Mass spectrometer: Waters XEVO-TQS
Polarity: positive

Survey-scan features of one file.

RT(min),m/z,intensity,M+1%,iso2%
5.80,55.696,3.2e6,-,-
5.80,96.340,2.3e6,-,-
5.80,164.889,2.2e6,-,-
5.80,154.712,2.1e6,-,-
5.81,180.506,3.5e6,-,-
5.81,83.667,2.9e6,-,-
5.81,72.082,2.0e6,-,-
5.81,80.594,2.0e6,-,-
5.83,148.632,2.6e6,-,-
5.83,124.182,2.3e6,-,-
5.83,84.947,2.0e6,-,-
5.83,81.171,2.0e6,-,-
5.85,94.612,2.1e6,-,-
5.85,165.017,2.0e6,-,-
5.85,178.970,1.9e6,-,-
5.87,178.586,2.9e6,-,-
5.87,219.038,2.7e6,-,-
5.87,68.497,2.4e6,-,-
5.87,152.472,2.2e6,-,-
5.88,180.442,3.4e6,-,-
5.88,68.049,2.2e6,-,-
5.88,95.572,2.1e6,-,-
5.90,69.074,2.2e6,-,-
5.90,70.866,2.0e6,-,-
5.92,124.886,5.1e6,-,-
5.92,142.935,3.6e6,-,-
5.92,109.653,2.2e6,-,-
5.92,176.922,2.1e6,-,-
5.93,95.956,3.3e6,-,-
5.93,143.191,2.5e6,-,-
5.93,70.290,2.3e6,-,-
5.93,109.717,2.1e6,-,-
5.93,152.536,2.1e6,-,-
5.93,148.696,2.0e6,-,-
5.93,158.105,1.9e6,-,-
5.95,218.782,2.3e6,-,-
5.95,124.502,2.1e6,-,-
5.97,142.871,2.4e6,-,-
5.97,68.882,2.3e6,-,-
5.97,178.650,2.2e6,-,-
5.98,280.034,3.9e6,-,-
5.98,95.700,3.6e6,-,-
5.98,96.276,3.6e6,-,-
5.98,279.970,2.5e6,-,-
5.98,155.224,2.4e6,-,-
5.98,126.102,2.1e6,-,-
6.00,108.629,2.7e6,-,-
6.00,67.793,2.2e6,-,-
6.00,83.283,2.1e6,-,-
6.00,179.034,2.1e6,-,-
6.02,125.014,4.4e6,-,-
6.03,181.082,4.9e6,-,-
6.03,83.731,3.2e6,-,-
6.03,83.027,2.5e6,-,-
6.03,143.255,2.5e6,-,-
6.03,179.226,2.3e6,-,-
6.03,143.319,2.2e6,-,-
6.05,154.840,2.0e6,-,-
6.07,280.098,2.1e6,-,-
6.08,82.643,2.9e6,-,-
6.10,84.179,3.3e6,-,-
6.10,154.584,2.4e6,-,-
6.10,149.016,2.2e6,-,-
6.10,219.102,2.1e6,-,-
6.12,123.670,2.6e6,-,-
6.12,80.850,2.4e6,-,-
6.12,104.084,2.2e6,-,-
6.12,164.953,2.1e6,-,-
6.15,97.300,3.1e6,-,-
6.15,142.743,2.6e6,-,-
6.15,160.857,2.2e6,-,-
6.17,142.807,2.7e6,-,-
6.17,124.118,2.6e6,-,-
6.18,68.177,2.2e6,-,-
6.20,180.442,3.2e6,-,-
6.20,218.846,2.2e6,-,-
6.23,96.788,3.1e6,-,-
6.23,96.724,2.7e6,-,-
6.23,161.177,2.3e6,-,-
6.25,157.977,2.0e6,-,-
6.27,218.782,2.1e6,-,-
6.27,60.369,2.0e6,-,-
6.28,125.398,3.6e6,-,-
6.28,84.115,2.9e6,-,-
6.28,122.006,2.7e6,-,-
6.30,123.222,2.0e6,-,-
6.32,125.206,3.7e6,-,-
6.32,67.921,2.3e6,-,-
6.32,125.974,2.0e6,-,-
6.33,125.270,3.9e6,-,-
6.33,94.612,2.6e6,-,-
6.33,219.038,2.5e6,-,-
6.33,149.144,2.3e6,-,-
6.33,123.094,2.2e6,-,-
6.33,68.625,2.1e6,-,-
6.35,280.034,2.4e6,-,-
6.35,124.246,2.1e6,-,-
6.35,84.307,2.0e6,-,-
6.37,94.740,2.7e6,-,-
6.40,96.532,2.5e6,-,-
6.40,111.829,2.3e6,-,-
6.40,71.762,2.0e6,-,-
6.42,84.819,2.2e6,-,-
6.42,81.042,2.1e6,-,-
6.43,68.818,2.5e6,-,-
6.43,68.754,2.1e6,-,-
6.43,69.138,2.0e6,-,-
6.47,125.142,6.0e6,-,-
6.47,112.277,2.5e6,-,-
6.47,165.081,2.4e6,-,-
6.47,110.485,2.1e6,-,-
6.52,97.620,2.5e6,-,-
6.52,142.679,2.3e6,-,-
6.53,143.255,2.7e6,-,-
6.53,123.990,2.7e6,-,-
6.53,68.689,2.1e6,-,-
6.53,123.158,2.0e6,-,-
6.53,139.159,2.0e6,-,-
6.55,219.102,1.9e6,-,-
6.57,155.160,2.1e6,-,-
6.57,122.902,2.0e6,-,-
6.58,135.191,2.2e6,-,-
6.58,218.910,1.9e6,-,-
6.60,148.696,2.1e6,-,-
6.62,83.219,3.0e6,-,-
6.62,123.798,2.8e6,-,-
6.62,142.615,2.4e6,-,-
6.62,153.240,2.1e6,-,-
6.63,164.633,2.4e6,-,-
6.63,179.098,2.2e6,-,-
6.67,104.084,2.4e6,-,-
6.68,68.946,2.4e6,-,-
6.70,122.966,2.6e6,-,-
6.70,179.290,2.2e6,-,-
6.72,81.106,2.3e6,-,-
6.73,123.862,2.8e6,-,-
6.73,71.762,2.5e6,-,-
6.73,179.162,2.1e6,-,-
6.75,97.556,2.5e6,-,-
6.75,96.532,2.3e6,-,-
6.75,109.333,2.1e6,-,-
6.75,67.857,1.9e6,-,-
6.77,70.034,3.6e6,-,-
6.77,279.458,2.7e6,-,-
6.77,138.775,2.1e6,-,-
6.78,161.113,2.1e6,-,-
6.78,178.714,1.9e6,-,-
6.80,148.952,2.4e6,-,-
6.80,280.162,2.0e6,-,-
6.82,148.760,2.3e6,-,-
6.83,98.132,3.7e6,-,-
6.83,83.795,3.0e6,-,-
6.83,82.643,2.7e6,-,-
6.83,154.840,2.0e6,-,-
6.83,82.579,2.0e6,-,-
6.85,122.838,2.2e6,-,-
6.85,120.150,2.1e6,-,-
6.85,84.307,2.0e6,-,-
6.87,96.212,3.5e6,-,-
6.87,154.648,2.3e6,-,-
6.87,122.774,2.1e6,-,-
6.87,280.226,2.1e6,-,-
6.88,98.324,2.0e6,-,-
6.88,134.871,2.0e6,-,-
6.90,149.080,2.2e6,-,-
6.90,157.785,2.0e6,-,-
6.92,97.172,3.6e6,-,-
6.92,84.947,2.7e6,-,-
6.92,95.636,2.6e6,-,-
6.92,154.776,2.0e6,-,-
6.93,121.942,2.7e6,-,-
6.93,110.101,2.6e6,-,-
6.95,123.606,2.3e6,-,-
6.97,108.949,3.5e6,-,-
6.97,109.845,3.1e6,-,-
6.98,84.115,3.3e6,-,-
7.00,137.943,2.0e6,-,-
7.03,123.030,2.5e6,-,-
7.03,80.786,2.2e6,-,-
7.05,137.303,2.7e6,-,-
7.07,56.529,2.2e6,-,-
7.07,121.814,2.1e6,-,-
7.07,83.539,2.1e6,-,-
7.07,279.970,2.0e6,-,-
7.08,84.243,2.7e6,-,-
7.08,124.118,2.2e6,-,-
7.12,279.458,2.5e6,-,-
7.12,218.846,2.1e6,-,-
7.12,123.670,2.0e6,-,-
7.13,148.888,2.1e6,-,-
7.13,157.913,2.0e6,-,-
7.15,157.657,2.0e6,-,-
7.19,179.098,2.0e6,-,-
7.19,157.785,2.0e6,-,-
7.20,80.658,2.1e6,-,-
7.22,139.351,2.2e6,-,-
7.22,179.226,2.2e6,-,-
7.24,121.942,2.4e6,-,-
7.24,122.070,2.2e6,-,-
7.25,219.038,2.8e6,-,-
